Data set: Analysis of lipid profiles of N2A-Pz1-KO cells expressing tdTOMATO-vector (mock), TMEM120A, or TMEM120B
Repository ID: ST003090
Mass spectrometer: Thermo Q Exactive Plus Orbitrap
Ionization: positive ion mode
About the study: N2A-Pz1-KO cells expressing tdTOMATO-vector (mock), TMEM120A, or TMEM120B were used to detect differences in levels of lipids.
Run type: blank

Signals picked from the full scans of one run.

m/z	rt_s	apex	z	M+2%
663.502	823	1.5e4	-	-
435.456	823	1.4e4	-	-
538.519	823	1.3e4	-	-
510.488	823	1.4e4	-	-
374.362	823	1.3e4	-	-
385.367	824	2.9e4	-	-
469.480	824	2.8e4	-	-
865.650	824	1.9e4	1	-
762.557	824	1.5e4	-	-
314.341	824	1.5e4	-	-
661.437	824	1.4e4	-	-
566.477	825	1.4e4	-	-
344.315	825	1.3e4	-	-
413.377	825	1.4e4	-	-
968.314	825	1.4e4	-	-
410.347	825	1.3e4	-	-
552.571	826	4.4e4	-	-
310.222	826	1.6e4	-	-
311.313	826	1.5e4	-	-
576.534	826	1.3e4	-	-
455.409	826	5.2e4	-	-
983.257	826	2.5e4	-	-
321.239	826	1.5e4	-	-
436.240	826	1.5e4	-	-
490.264	826	1.3e4	-	-
550.217	827	4.7e4	1	-
380.396	827	1.4e4	-	-
321.184	827	1.3e4	-	-
475.413	827	2.2e4	-	-
467.445	828	1.6e4	-	-
984.256	828	2.1e4	1	-
456.412	828	1.7e4	-	-
579.926	828	1.6e4	-	-
310.201	828	1.4e4	-	-
414.357	828	1.3e4	-	-
477.391	829	4.2e4	-	-
441.283	829	1.6e4	-	-
1090.320	830	2.7e4	-	-
982.256	830	2.6e4	-	-
542.514	830	2.3e4	-	-
